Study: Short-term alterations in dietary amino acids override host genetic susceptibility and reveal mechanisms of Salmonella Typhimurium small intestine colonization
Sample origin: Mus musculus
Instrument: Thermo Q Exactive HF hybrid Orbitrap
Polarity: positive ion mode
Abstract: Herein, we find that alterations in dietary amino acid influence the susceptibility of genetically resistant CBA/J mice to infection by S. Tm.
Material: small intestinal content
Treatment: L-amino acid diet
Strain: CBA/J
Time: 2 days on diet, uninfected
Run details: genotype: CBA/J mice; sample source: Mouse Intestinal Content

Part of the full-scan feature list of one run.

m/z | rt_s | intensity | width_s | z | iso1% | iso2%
74.096 | 755 | 2.8e6 | 4 | - | - | -
294.154 | 756 | 4.7e5 | 7 | - | - | -
312.111 | 756 | 3.8e5 | 7 | - | - | -
278.123 | 756 | 1.4e6 | 8 | - | - | -
328.139 | 756 | 9.9e5 | 6 | 1 | 17 | -
268.103 | 756 | 3.8e5 | 8 | 1 | 11 | -
309.165 | 756 | 1.8e6 | 8 | 1 | 14 | 1
282.118 | 756 | 8.3e5 | 7 | 1 | 12 | 2
319.133 | 756 | 6.1e5 | 8 | 1 | 10 | 3
162.076 | 756 | 5.8e5 | 7 | - | - | -
471.218 | 757 | 1.1e6 | 8 | 1 | 22 | -
280.139 | 757 | 7.5e5 | 7 | 1 | 13 | -
116.071 | 757 | 3.8e5 | 26 | - | - | -
342.139 | 757 | 3.2e5 | 5 | 1 | 13 | 8
220.082 | 757 | 3.4e5 | 7 | - | - | -
338.175 | 757 | 5.4e5 | 9 | - | - | -
1001.832 | 757 | 3.9e5 | 8 | 2 | 80 | -
74.096 | 759 | 2.8e6 | 3 | - | - | -
74.096 | 760 | 2.5e6 | 1 | - | - | -
125.986 | 760 | 5.5e5 | 4 | - | - | -
74.096 | 761 | 2.7e6 | 2 | - | - | -
74.096 | 762 | 2.6e6 | 2 | - | - | -
74.096 | 763 | 2.5e6 | 2 | - | - | -
125.986 | 764 | 5.1e5 | 2 | - | - | -
74.096 | 766 | 2.7e6 | 4 | - | - | -
118.086 | 767 | 9.7e5 | 3 | - | - | -
162.076 | 767 | 5.8e5 | 11 | - | - | -
312.111 | 768 | 3.7e5 | 7 | 1 | 12 | -
309.165 | 768 | 1.7e6 | 8 | 1 | 13 | -
278.123 | 768 | 1.3e6 | 8 | 1 | 13 | 1
268.103 | 768 | 3.6e5 | 8 | 1 | 12 | -
328.139 | 769 | 9.6e5 | 6 | 1 | 16 | 2
471.218 | 769 | 9.4e5 | 7 | - | - | -
282.118 | 769 | 7.9e5 | 7 | 1 | 12 | -
280.139 | 769 | 7.6e5 | 7 | 1 | 11 | -
342.139 | 769 | 3.6e5 | 5 | 1 | 12 | -
220.082 | 769 | 3.1e5 | 7 | 1 | 8 | -
74.096 | 769 | 2.5e6 | 1 | - | - | -
294.155 | 769 | 4.6e5 | 7 | 1 | 13 | -
118.086 | 769 | 9.6e5 | 3 | - | - | -
74.096 | 770 | 2.7e6 | 3 | - | - | -
74.096 | 772 | 2.6e6 | 1 | - | - | -
74.096 | 773 | 2.6e6 | 3 | - | - | -
74.096 | 774 | 2.5e6 | 3 | - | - | -
125.986 | 776 | 4.9e5 | 11 | - | - | -
118.086 | 778 | 9.7e5 | 2 | - | - | -
74.096 | 779 | 2.5e6 | 1 | - | - | -
162.076 | 779 | 5.8e5 | 12 | - | - | -
280.139 | 779 | 7.0e5 | 8 | - | - | -
294.155 | 780 | 4.4e5 | 7 | 1 | 13 | -
74.096 | 780 | 2.6e6 | 3 | - | - | -
328.139 | 780 | 8.9e5 | 7 | 1 | 17 | -
282.118 | 780 | 7.4e5 | 7 | 1 | 10 | 2
342.139 | 780 | 3.3e5 | 5 | 1 | 13 | -
312.111 | 780 | 3.5e5 | 6 | - | - | -
134.081 | 780 | 3.8e5 | 27 | 1 | 7 | -
118.086 | 781 | 9.7e5 | 4 | - | - | -
74.096 | 781 | 2.5e6 | 1 | - | - | -
125.986 | 781 | 4.6e5 | 6 | - | - | -
162.076 | 782 | 5.7e5 | 6 | - | - | -
74.096 | 783 | 2.6e6 | 2 | - | - | -
74.096 | 784 | 2.5e6 | 1 | - | - | -
118.086 | 784 | 9.3e5 | 1 | - | - | -
74.096 | 785 | 2.5e6 | 2 | - | - | -
118.086 | 786 | 9.5e5 | 2 | - | - | -
74.096 | 787 | 2.6e6 | 1 | - | - | -
118.086 | 787 | 9.8e5 | 2 | - | - | -
125.986 | 787 | 4.4e5 | 7 | - | - | -
74.096 | 788 | 2.5e6 | 2 | - | - | -
118.086 | 788 | 9.6e5 | 4 | - | - | -
74.096 | 790 | 2.5e6 | 2 | - | - | -
74.096 | 791 | 2.5e6 | 1 | - | - | -
74.096 | 792 | 2.5e6 | 3 | - | - | -
162.076 | 792 | 5.9e5 | 10 | - | - | -
118.086 | 795 | 9.7e5 | 3 | - | - | -
74.096 | 795 | 2.4e6 | 3 | - | - | -
118.086 | 796 | 9.4e5 | 2 | - | - | -
118.086 | 797 | 9.2e5 | 2 | - | - | -
162.076 | 798 | 5.7e5 | 2 | - | - | -
125.986 | 798 | 4.3e5 | 3 | - | - | -
118.086 | 799 | 9.7e5 | 3 | - | - | -
74.096 | 800 | 2.5e6 | 1 | - | - | -
74.096 | 801 | 2.5e6 | 5 | - | - | -
74.096 | 801 | 2.4e6 | 1 | - | - | -
74.096 | 802 | 2.3e6 | 1 | - | - | -
125.986 | 802 | 4.2e5 | 2 | - | - | -
74.096 | 802 | 2.4e6 | 1 | - | - | -
118.086 | 802 | 9.5e5 | 5 | - | - | -
74.096 | 802 | 2.5e6 | 1 | - | - | -
74.096 | 803 | 2.4e6 | 1 | - | - | -
125.986 | 803 | 4.1e5 | 6 | - | - | -
74.096 | 803 | 2.4e6 | 3 | - | - | -
74.096 | 806 | 2.3e6 | 1 | - | - | -
118.086 | 806 | 9.1e5 | 2 | - | - | -
134.081 | 806 | 3.8e5 | 8 | - | - | -
74.096 | 807 | 2.5e6 | 2 | - | - | -
162.076 | 807 | 6.1e5 | 9 | - | - | -
74.096 | 808 | 2.4e6 | 3 | - | - | -
125.986 | 808 | 4.1e5 | 2 | - | - | -
118.086 | 809 | 9.1e5 | 1 | - | - | -
125.986 | 810 | 4.0e5 | 1 | - | - | -
74.096 | 810 | 2.5e6 | 2 | - | - | -
118.086 | 811 | 9.6e5 | 2 | - | - | -
162.076 | 811 | 5.9e5 | 1 | - | - | -
125.986 | 811 | 4.1e5 | 6 | - | - | -
134.081 | 815 | 3.9e5 | 14 | - | - | -
74.096 | 816 | 2.5e6 | 4 | - | - | -
118.086 | 816 | 9.7e5 | 6 | - | - | -
162.076 | 816 | 6.1e5 | 13 | - | - | -
74.096 | 817 | 2.3e6 | 1 | - | - | -
74.096 | 818 | 2.4e6 | 1 | - | - | -
74.096 | 818 | 2.3e6 | 1 | - | - | -
118.086 | 821 | 9.6e5 | 6 | - | - | -
125.986 | 822 | 3.8e5 | 3 | - | - | -
74.096 | 822 | 2.2e6 | 1 | - | - | -
74.096 | 824 | 2.3e6 | 1 | - | - | -
118.086 | 825 | 9.1e5 | 2 | - | - | -
118.086 | 825 | 9.1e5 | 1 | - | - | -
125.986 | 825 | 3.7e5 | 3 | - | - | -
162.076 | 826 | 5.9e5 | 3 | - | - | -
74.096 | 827 | 2.3e6 | 2 | - | - | -
134.081 | 828 | 3.5e5 | 7 | - | - | -
162.076 | 829 | 5.8e5 | 2 | - | - | -
125.986 | 829 | 3.7e5 | 4 | - | - | -
74.096 | 829 | 2.4e6 | 1 | - | - | -
118.086 | 829 | 8.9e5 | 1 | - | - | -
74.096 | 830 | 2.3e6 | 3 | - | - | -
118.086 | 831 | 9.4e5 | 2 | - | - | -
118.086 | 831 | 9.4e5 | 1 | - | - | -
74.096 | 832 | 2.3e6 | 2 | - | - | -
162.076 | 832 | 5.7e5 | 3 | - | - | -
74.096 | 834 | 2.4e6 | 2 | - | - | -
118.086 | 834 | 9.6e5 | 2 | - | - | -
74.096 | 835 | 2.3e6 | 3 | - | - | -
118.086 | 835 | 9.0e5 | 2 | - | - | -
162.076 | 836 | 5.8e5 | 4 | - | - | -
134.081 | 836 | 3.5e5 | 3 | - | - | -
125.986 | 836 | 3.7e5 | 1 | - | - | -
74.096 | 837 | 2.3e6 | 2 | - | - | -
118.086 | 837 | 9.1e5 | 1 | - | - | -
125.986 | 837 | 3.6e5 | 2 | - | - | -
74.096 | 839 | 2.3e6 | 2 | - | - | -
134.081 | 839 | 3.3e5 | 2 | - | - | -
162.076 | 839 | 5.6e5 | 3 | - | - | -
125.986 | 839 | 3.7e5 | 2 | - | - | -
125.986 | 840 | 3.6e5 | 3 | - | - | -
118.086 | 841 | 9.4e5 | 5 | - | - | -
74.096 | 842 | 2.4e6 | 1 | - | - | -
162.076 | 842 | 5.9e5 | 3 | - | - | -
134.081 | 842 | 3.5e5 | 3 | - | - | -
74.096 | 843 | 2.2e6 | 1 | - | - | -
118.086 | 843 | 9.4e5 | 2 | - | - | -
162.076 | 843 | 5.7e5 | 10 | - | - | -
134.081 | 843 | 3.5e5 | 3 | - | - | -
125.986 | 843 | 3.5e5 | 3 | - | - | -
74.096 | 844 | 2.4e6 | 2 | - | - | -
74.096 | 845 | 2.3e6 | 1 | - | - | -
74.096 | 847 | 2.3e6 | 2 | - | - | -
134.081 | 847 | 3.3e5 | 3 | - | - | -
74.096 | 849 | 2.2e6 | 1 | - | - | -
74.096 | 850 | 2.3e6 | 3 | - | - | -
125.986 | 850 | 3.5e5 | 4 | - | - | -
118.086 | 852 | 9.2e5 | 2 | - | - | -
134.081 | 852 | 3.3e5 | 4 | - | - | -
74.096 | 853 | 2.3e6 | 2 | - | - | -
74.096 | 853 | 2.2e6 | 1 | - | - | -
125.986 | 854 | 3.3e5 | 3 | - | - | -
118.086 | 855 | 9.2e5 | 2 | - | - | -
118.086 | 855 | 9.0e5 | 2 | - | - | -
74.096 | 856 | 2.3e6 | 3 | - | - | -
118.086 | 856 | 9.0e5 | 1 | - | - | -
74.096 | 857 | 2.2e6 | 1 | - | - | -
118.086 | 857 | 9.0e5 | 2 | - | - | -
125.986 | 858 | 3.2e5 | 2 | - | - | -
74.096 | 858 | 2.1e6 | 1 | - | - | -
118.086 | 858 | 8.5e5 | 1 | - | - | -
125.986 | 860 | 3.2e5 | 2 | - | - | -
118.086 | 860 | 8.8e5 | 1 | - | - | -
74.096 | 861 | 2.2e6 | 1 | - | - | -
125.986 | 861 | 3.2e5 | 2 | - | - | -
74.096 | 861 | 2.2e6 | 2 | - | - | -
134.081 | 861 | 3.0e5 | 1 | - | - | -
118.086 | 862 | 8.9e5 | 2 | - | - | -
125.986 | 862 | 3.2e5 | 4 | - | - | -
134.081 | 863 | 3.1e5 | 3 | - | - | -
118.086 | 864 | 8.7e5 | 1 | - | - | -
74.096 | 865 | 2.3e6 | 4 | - | - | -
118.086 | 865 | 9.1e5 | 2 | - | - | -
125.986 | 866 | 3.3e5 | 2 | - | - | -
134.081 | 866 | 3.1e5 | 2 | - | - | -
74.096 | 867 | 2.3e6 | 5 | - | - | -
162.076 | 868 | 5.5e5 | 12 | - | - | -
125.986 | 870 | 3.2e5 | 8 | - | - | -
134.081 | 870 | 3.0e5 | 12 | - | - | -
74.096 | 870 | 2.2e6 | 1 | - | - | -
74.096 | 872 | 2.3e6 | 2 | - | - | -
118.086 | 873 | 8.8e5 | 1 | - | - | -
74.096 | 874 | 2.1e6 | 1 | - | - | -
118.086 | 874 | 9.0e5 | 3 | - | - | -
74.096 | 874 | 2.3e6 | 2 | - | - | -
74.096 | 877 | 2.2e6 | 2 | - | - | -
125.986 | 878 | 3.2e5 | 5 | - | - | -
74.096 | 879 | 2.3e6 | 2 | - | - | -
162.076 | 879 | 5.6e5 | 15 | - | - | -
118.086 | 879 | 9.1e5 | 2 | - | - | -
74.096 | 880 | 2.3e6 | 2 | - | - | -
74.096 | 883 | 2.3e6 | 4 | - | - | -
118.086 | 883 | 9.5e5 | 3 | - | - | -
134.081 | 884 | 3.1e5 | 3 | - | - | -
74.096 | 885 | 2.3e6 | 3 | - | - | -
125.986 | 885 | 3.0e5 | 8 | - | - | -
134.081 | 886 | 3.0e5 | 4 | - | - | -
118.086 | 887 | 8.9e5 | 2 | - | - | -
74.096 | 888 | 2.1e6 | 1 | - | - | -
118.086 | 889 | 8.7e5 | 1 | - | - | -
118.086 | 889 | 8.3e5 | 2 | - | - | -
118.086 | 890 | 8.7e5 | 1 | - | - | -
118.086 | 891 | 8.9e5 | 1 | - | - | -
118.086 | 893 | 8.7e5 | 1 | - | - | -
74.096 | 894 | 2.3e6 | 8 | - | - | -
118.086 | 894 | 8.7e5 | 4 | - | - | -
118.086 | 898 | 9.2e5 | 3 | - | - | -
74.096 | 898 | 2.3e6 | 4 | - | - | -
74.096 | 900 | 2.4e6 | 1 | - | - | -
118.086 | 900 | 9.2e5 | 6 | - | - | -
74.096 | 903 | 2.2e6 | 4 | - | - | -
74.096 | 905 | 2.2e6 | 1 | - | - | -
74.096 | 905 | 2.2e6 | 1 | - | - | -
162.076 | 905 | 5.6e5 | 24 | - | - | -
74.096 | 906 | 2.2e6 | 1 | - | - | -
74.096 | 907 | 2.2e6 | 2 | - | - | -
74.096 | 908 | 2.1e6 | 1 | - | - | -
118.086 | 909 | 8.8e5 | 3 | - | - | -
118.086 | 910 | 8.6e5 | 1 | - | - | -
74.096 | 911 | 2.3e6 | 2 | - | - | -
74.096 | 912 | 2.2e6 | 1 | - | - | -
118.086 | 913 | 8.8e5 | 2 | - | - | -
74.096 | 914 | 2.2e6 | 2 | - | - | -
74.096 | 914 | 2.3e6 | 2 | - | - | -
118.086 | 915 | 9.0e5 | 2 | - | - | -
74.096 | 916 | 2.2e6 | 2 | - | - | -
74.096 | 917 | 2.1e6 | 1 | - | - | -
74.096 | 919 | 2.1e6 | 2 | - | - | -
118.086 | 919 | 9.4e5 | 3 | - | - | -
74.096 | 920 | 2.1e6 | 1 | - | - | -
74.096 | 920 | 2.3e6 | 3 | - | - | -
162.076 | 922 | 5.6e5 | 59 | - | - | -
74.096 | 923 | 2.2e6 | 2 | - | - | -
118.086 | 923 | 8.9e5 | 3 | - | - | -
74.096 | 923 | 2.2e6 | 1 | - | - | -
74.096 | 925 | 2.1e6 | 2 | - | - | -
118.086 | 927 | 9.0e5 | 6 | - | - | -
74.096 | 927 | 2.1e6 | 1 | - | - | -
74.096 | 929 | 2.2e6 | 2 | - | - | -
118.086 | 929 | 8.8e5 | 3 | - | - | -
74.096 | 931 | 2.1e6 | 1 | - | - | -
118.086 | 933 | 8.9e5 | 1 | - | - | -
74.096 | 933 | 2.2e6 | 1 | - | - | -
74.096 | 934 | 2.1e6 | 1 | - | - | -
74.096 | 934 | 2.1e6 | 2 | - | - | -
74.096 | 935 | 2.2e6 | 3 | - | - | -
118.086 | 935 | 8.6e5 | 2 | - | - | -
74.096 | 940 | 2.2e6 | 4 | - | - | -
118.086 | 940 | 8.6e5 | 1 | - | - | -
118.086 | 941 | 9.0e5 | 3 | - | - | -
118.086 | 942 | 8.3e5 | 2 | - | - | -
74.096 | 944 | 2.2e6 | 4 | - | - | -
74.096 | 946 | 2.2e6 | 3 | - | - | -
118.086 | 946 | 9.0e5 | 1 | - | - | -
74.096 | 947 | 2.1e6 | 1 | - | - | -
74.096 | 948 | 2.2e6 | 3 | - | - | -
118.086 | 950 | 8.4e5 | 1 | - | - | -
74.096 | 951 | 2.1e6 | 1 | - | - | -
74.096 | 953 | 2.2e6 | 2 | - | - | -
118.086 | 953 | 8.9e5 | 3 | - | - | -
74.096 | 954 | 2.2e6 | 2 | - | - | -
74.096 | 955 | 2.0e6 | 1 | - | - | -
74.096 | 956 | 2.2e6 | 2 | - | - | -
118.086 | 956 | 8.9e5 | 3 | - | - | -
118.086 | 959 | 8.5e5 | 1 | - | - | -
74.096 | 959 | 2.2e6 | 1 | - | - | -
74.096 | 960 | 2.1e6 | 1 | - | - | -
74.096 | 962 | 2.1e6 | 1 | - | - | -
118.086 | 962 | 9.0e5 | 4 | - | - | -
74.096 | 962 | 2.2e6 | 3 | - | - | -
74.096 | 964 | 2.2e6 | 1 | - | - | -
74.096 | 965 | 2.2e6 | 2 | - | - | -
74.096 | 966 | 2.1e6 | 1 | - | - | -
118.086 | 967 | 8.9e5 | 5 | - | - | -
74.096 | 967 | 2.2e6 | 4 | - | - | -
74.096 | 970 | 2.1e6 | 1 | - | - | -
74.096 | 973 | 2.2e6 | 2 | - | - | -
74.096 | 975 | 2.2e6 | 1 | - | - | -
74.096 | 977 | 2.3e6 | 3 | - | - | -
118.086 | 977 | 9.0e5 | 3 | - | - | -
74.096 | 978 | 2.1e6 | 1 | - | - | -
74.096 | 978 | 2.1e6 | 1 | - | - | -
74.096 | 979 | 2.1e6 | 1 | - | - | -
118.086 | 979 | 8.7e5 | 2 | - | - | -
74.096 | 979 | 2.2e6 | 1 | - | - | -
118.086 | 981 | 8.8e5 | 3 | - | - | -
118.086 | 983 | 8.9e5 | 2 | - | - | -
74.096 | 983 | 2.2e6 | 3 | - | - | -
118.086 | 987 | 9.1e5 | 7 | - | - | -
74.096 | 989 | 2.1e6 | 1 | - | - | -
74.096 | 990 | 2.1e6 | 1 | - | - | -
74.096 | 991 | 2.1e6 | 1 | - | - | -
74.096 | 992 | 2.3e6 | 1 | - | - | -
118.086 | 992 | 9.2e5 | 3 | - | - | -
118.086 | 995 | 8.1e5 | 2 | - | - | -
74.096 | 996 | 2.2e6 | 1 | - | - | -
118.086 | 996 | 9.1e5 | 4 | - | - | -
74.096 | 997 | 2.2e6 | 3 | - | - | -
74.096 | 997 | 2.2e6 | 1 | - | - | -
74.096 | 999 | 2.2e6 | 1 | - | - | -
74.096 | 999 | 2.1e6 | 1 | - | - | -
118.086 | 999 | 8.9e5 | 2 | - | - | -
74.096 | 1000 | 2.3e6 | 2 | - | - | -
74.096 | 1002 | 2.2e6 | 2 | - | - | -
118.086 | 1002 | 8.8e5 | 1 | - | - | -
74.096 | 1004 | 2.2e6 | 1 | - | - | -
118.086 | 1004 | 8.9e5 | 3 | - | - | -
162.076 | 1005 | 5.5e5 | 34 | - | - | -
74.096 | 1005 | 2.2e6 | 2 | - | - | -
74.096 | 1006 | 2.2e6 | 1 | - | - | -
74.096 | 1008 | 2.2e6 | 3 | - | - | -
118.086 | 1008 | 9.0e5 | 3 | - | - | -
74.096 | 1010 | 2.2e6 | 1 | - | - | -
118.086 | 1010 | 8.8e5 | 2 | - | - | -
118.086 | 1012 | 9.0e5 | 3 | - | - | -
74.096 | 1012 | 2.2e6 | 2 | - | - | -
74.096 | 1013 | 2.1e6 | 1 | - | - | -
74.096 | 1014 | 2.2e6 | 1 | - | - | -
118.086 | 1016 | 9.3e5 | 5 | - | - | -
74.096 | 1017 | 2.2e6 | 1 | - | - | -
118.086 | 1017 | 8.6e5 | 2 | - | - | -
74.096 | 1021 | 2.2e6 | 8 | - | - | -
74.096 | 1022 | 2.2e6 | 1 | - | - | -
118.086 | 1022 | 8.6e5 | 2 | - | - | -
118.086 | 1023 | 8.8e5 | 3 | - | - | -
74.096 | 1025 | 2.2e6 | 5 | - | - | -
118.086 | 1025 | 8.7e5 | 2 | - | - | -
74.096 | 1026 | 2.1e6 | 2 | - | - | -
118.086 | 1027 | 8.8e5 | 3 | - | - | -
74.096 | 1028 | 2.1e6 | 1 | - | - | -
118.086 | 1031 | 8.8e5 | 3 | - | - | -
74.096 | 1031 | 2.3e6 | 1 | - | - | -
74.096 | 1032 | 2.2e6 | 5 | - | - | -
74.096 | 1033 | 2.2e6 | 3 | - | - | -
118.086 | 1036 | 8.8e5 | 2 | - | - | -
74.096 | 1037 | 2.2e6 | 4 | - | - | -
118.086 | 1037 | 8.7e5 | 2 | - | - | -
118.086 | 1040 | 9.0e5 | 3 | - | - | -
118.086 | 1041 | 8.5e5 | 1 | - | - | -
74.096 | 1041 | 2.4e6 | 3 | - | - | -
162.076 | 1041 | 5.5e5 | 20 | - | - | -
74.096 | 1043 | 2.3e6 | 2 | - | - | -
118.086 | 1043 | 8.8e5 | 2 | - | - | -
74.096 | 1044 | 2.2e6 | 1 | - | - | -
74.096 | 1044 | 2.3e6 | 3 | - | - | -
118.086 | 1045 | 8.5e5 | 2 | - | - | -
162.076 | 1047 | 5.5e5 | 14 | - | - | -
118.086 | 1047 | 8.7e5 | 3 | - | - | -
74.096 | 1052 | 2.2e6 | 1 | - | - | -
118.086 | 1053 | 8.6e5 | 3 | - | - | -
74.096 | 1054 | 2.4e6 | 2 | - | - | -
118.086 | 1054 | 8.6e5 | 2 | - | - | -
74.096 | 1054 | 2.6e6 | 2 | - | - | -
74.096 | 1056 | 2.5e6 | 2 | - | - | -
118.086 | 1056 | 8.4e5 | 2 | - | - | -
118.086 | 1057 | 8.8e5 | 2 | - | - | -
74.096 | 1058 | 2.6e6 | 4 | - | - | -
74.096 | 1060 | 2.5e6 | 1 | - | - | -
118.086 | 1060 | 9.0e5 | 4 | - | - | -
74.096 | 1064 | 2.7e6 | 2 | - | - | -
118.086 | 1064 | 8.7e5 | 2 | - | - | -
162.076 | 1065 | 5.5e5 | 33 | - | - | -
74.096 | 1065 | 2.7e6 | 2 | - | - | -
118.086 | 1065 | 8.7e5 | 4 | - | - | -
74.096 | 1066 | 2.7e6 | 1 | - | - | -
74.096 | 1067 | 2.7e6 | 1 | - | - | -
74.096 | 1068 | 2.7e6 | 2 | - | - | -
74.096 | 1070 | 2.7e6 | 3 | - | - | -
74.096 | 1072 | 2.9e6 | 2 | - | - | -
118.086 | 1075 | 8.8e5 | 8 | - | - | -
74.096 | 1076 | 2.8e6 | 3 | - | - | -
118.086 | 1078 | 8.6e5 | 1 | - | - | -
74.096 | 1079 | 2.9e6 | 1 | - | - | -
74.096 | 1080 | 2.9e6 | 2 | - | - | -
74.096 | 1082 | 2.9e6 | 1 | - | - | -
118.086 | 1083 | 8.5e5 | 2 | - | - | -
74.096 | 1083 | 3.0e6 | 3 | - | - | -
118.086 | 1084 | 8.7e5 | 1 | - | - | -
102.128 | 1084 | 3.0e5 | 34 | - | - | -
74.096 | 1085 | 2.8e6 | 2 | - | - | -
74.096 | 1085 | 2.9e6 | 2 | - | - | -
74.096 | 1088 | 3.0e6 | 4 | - | - | -
74.096 | 1089 | 2.8e6 | 1 | - | - | -
74.096 | 1092 | 2.9e6 | 2 | - | - | -
118.086 | 1092 | 8.5e5 | 1 | - | - | -
